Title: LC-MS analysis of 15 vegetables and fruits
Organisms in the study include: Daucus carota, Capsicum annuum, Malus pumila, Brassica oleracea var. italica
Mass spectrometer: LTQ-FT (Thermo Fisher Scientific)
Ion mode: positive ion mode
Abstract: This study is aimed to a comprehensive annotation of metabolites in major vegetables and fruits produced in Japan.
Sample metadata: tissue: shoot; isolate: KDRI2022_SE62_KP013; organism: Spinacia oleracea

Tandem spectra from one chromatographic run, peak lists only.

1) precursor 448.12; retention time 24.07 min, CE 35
181.94(24) | 229.21(22) | 272.73(4) | 286.07(10) | 317.18(100) | 373.79(5) | 382.26(32) | 382.97(6) | 390.88(10) | 391.97(5) | 403.40(6) | 430.17(29) | 431.10(6) | 438.85(9)

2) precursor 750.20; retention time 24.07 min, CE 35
317.21(13) | 390.96(10) | 406.34(13) | 414.14(11) | 440.51(9) | 462.89(15) | 521.19(29) | 618.99(100) | 627.83(15) | 645.96(26) | 705.85(63) | 730.22(12) | 731.37(15) | 732.36(29)

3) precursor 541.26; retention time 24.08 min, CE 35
229.16(17) | 277.89(23) | 293.98(47) | 310.74(24) | 409.79(55) | 464.37(37) | 477.85(38) | 481.05(18) | 496.97(100) | 498.40(22) | 517.75(20) | 522.81(31) | 524.48(22) | 531.67(47)

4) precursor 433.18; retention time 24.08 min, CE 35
150.08(3) | 192.88(4) | 194.99(76) | 220.99(10) | 295.95(13) | 300.29(3) | 301.50(5) | 340.17(29) | 346.85(6) | 358.24(56) | 415.18(100) | 423.84(21)

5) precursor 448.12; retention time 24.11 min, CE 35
181.98(18) | 229.13(16) | 230.11(13) | 284.07(4) | 285.95(10) | 310.16(7) | 317.01(100) | 373.29(10) | 382.38(24) | 390.83(10) | 429.45(23) | 430.28(16) | 438.75(7) | 442.05(5)

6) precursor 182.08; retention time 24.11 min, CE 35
135.93(24) | 164.88(100)

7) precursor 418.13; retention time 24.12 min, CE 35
134.03(5) | 151.99(15) | 169.95(25) | 288.20(19) | 332.16(27) | 338.19(14) | 356.17(47) | 372.11(4) | 374.11(100) | 382.07(4) | 399.48(17) | 400.18(66) | 408.90(6)

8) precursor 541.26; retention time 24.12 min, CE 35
277.81(40) | 282.15(34) | 291.07(52) | 370.37(72) | 394.20(34) | 406.68(53) | 412.02(86) | 443.75(30) | 465.56(59) | 497.07(83) | 513.22(36) | 523.04(100) | 524.37(63) | 531.89(48)

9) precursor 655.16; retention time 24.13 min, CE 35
265.03(3) | 355.09(4) | 376.09(28) | 433.19(6) | 451.18(19) | 505.09(7) | 526.08(100) | 562.07(5) | 580.21(52) | 637.26(9) | 638.14(3)

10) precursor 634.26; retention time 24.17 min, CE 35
195.01(9) | 234.09(10) | 309.06(6) | 378.19(10) | 386.95(5) | 396.22(22) | 404.14(15) | 422.12(17) | 497.26(16) | 531.25(6) | 541.29(33) | 559.19(50) | 598.28(16) | 616.26(100)

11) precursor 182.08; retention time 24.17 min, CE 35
135.93(25) | 164.90(100)

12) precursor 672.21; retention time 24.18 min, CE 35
535.37(17) | 569.34(29) | 570.24(49) | 571.32(14) | 597.18(13) | 598.29(20) | 616.39(37) | 637.17(40) | 638.23(61) | 642.21(14) | 643.17(23) | 654.27(54) | 655.28(100) | 656.32(25)

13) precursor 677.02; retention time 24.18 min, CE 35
323.88(30) | 473.44(30) | 538.28(38) | 539.35(35) | 544.50(35) | 547.60(40) | 554.28(33) | 610.24(43) | 622.15(45) | 628.54(42) | 640.24(56) | 656.80(31) | 658.42(100) | 659.64(43)

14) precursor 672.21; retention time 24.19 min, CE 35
406.12(12) | 416.22(21) | 478.19(11) | 509.17(8) | 534.99(16) | 569.29(59) | 570.34(14) | 597.19(31) | 615.19(40) | 637.23(49) | 638.13(10) | 642.30(32) | 654.23(100) | 655.34(25)

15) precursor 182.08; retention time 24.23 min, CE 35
135.95(26) | 164.92(100)

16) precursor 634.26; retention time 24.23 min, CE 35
194.99(9) | 234.07(8) | 378.23(8) | 396.23(21) | 404.13(12) | 422.12(16) | 440.19(5) | 497.17(15) | 531.30(6) | 541.24(29) | 559.21(55) | 598.25(10) | 599.29(6) | 616.24(100)

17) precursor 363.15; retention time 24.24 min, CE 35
135.94(4) | 164.94(11) | 182.03(100) | 317.21(4) | 345.16(4)

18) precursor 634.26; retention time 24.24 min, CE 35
195.04(6) | 361.20(7) | 396.25(11) | 397.23(11) | 405.15(6) | 423.24(8) | 497.18(7) | 498.21(13) | 532.20(6) | 542.25(26) | 559.74(21) | 560.40(30) | 599.36(11) | 617.21(100)

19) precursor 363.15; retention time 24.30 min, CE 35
135.93(3) | 164.99(11) | 181.98(100) | 316.18(6) | 317.11(4)

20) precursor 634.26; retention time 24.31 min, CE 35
195.04(10) | 234.06(9) | 309.05(5) | 378.18(10) | 396.17(24) | 404.25(14) | 422.15(14) | 479.16(4) | 497.22(15) | 541.27(33) | 559.22(54) | 598.28(12) | 599.26(10) | 616.23(100)

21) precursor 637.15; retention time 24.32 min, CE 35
182.03(30) | 234.97(3) | 362.31(5) | 362.96(18) | 375.21(7) | 375.83(100) | 455.66(36) | 543.29(5) | 561.20(6) | 583.38(3) | 601.15(3) | 618.37(18) | 619.26(7)

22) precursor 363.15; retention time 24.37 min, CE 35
135.93(3) | 164.94(10) | 181.96(100) | 316.07(4) | 317.21(3)

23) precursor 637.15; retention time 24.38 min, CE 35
182.01(29) | 196.08(3) | 361.12(5) | 362.39(7) | 363.03(9) | 375.06(10) | 375.77(100) | 455.16(17) | 455.90(28) | 543.27(5) | 561.44(4) | 600.76(3) | 618.38(12) | 619.28(5)

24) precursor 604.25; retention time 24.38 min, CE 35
194.89(15) | 234.13(15) | 307.05(9) | 309.11(7) | 335.02(8) | 348.20(7) | 364.21(19) | 366.15(21) | 392.15(35) | 467.17(19) | 501.22(13) | 511.25(23) | 529.31(96) | 586.24(100)

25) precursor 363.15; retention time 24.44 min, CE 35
136.08(4) | 164.86(9) | 166.06(11) | 181.94(100) | 182.95(74) | 233.11(12) | 249.18(7) | 263.83(5) | 289.07(5) | 292.04(4) | 318.15(12) | 346.08(7) | 346.96(4) | 355.28(4)

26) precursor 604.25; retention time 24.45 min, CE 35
195.09(14) | 234.17(10) | 307.17(9) | 335.04(9) | 364.21(19) | 366.13(22) | 392.15(30) | 410.30(7) | 422.99(10) | 467.23(17) | 501.21(10) | 511.19(21) | 529.33(100) | 586.25(98)

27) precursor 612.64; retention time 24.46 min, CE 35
272.29(6) | 341.37(24) | 355.07(86) | 393.16(6) | 409.13(10) | 412.91(8) | 430.97(15) | 466.25(7) | 484.18(100) | 550.04(32) | 567.15(6) | 593.81(70) | 595.13(58) | 604.27(6)

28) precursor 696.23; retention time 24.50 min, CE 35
255.01(14) | 306.96(53) | 314.55(9) | 322.55(22) | 364.76(31) | 513.81(12) | 515.14(41) | 525.07(9) | 598.05(18) | 613.57(11) | 622.20(15) | 626.52(8) | 677.94(100) | 681.36(9)

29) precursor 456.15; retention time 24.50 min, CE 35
226.08(10) | 244.13(6) | 274.90(100) | 280.15(4) | 302.14(9) | 341.22(54) | 412.17(6) | 434.30(5) | 437.98(13) | 439.12(12) | 440.31(5) | 447.20(3) | 450.07(4)

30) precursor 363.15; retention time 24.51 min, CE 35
152.03(10) | 164.88(9) | 165.99(7) | 181.88(100) | 183.04(98) | 233.08(96) | 248.91(8) | 258.66(7) | 263.85(8) | 291.94(12) | 318.10(7) | 328.25(7) | 346.16(17) | 352.53(11)
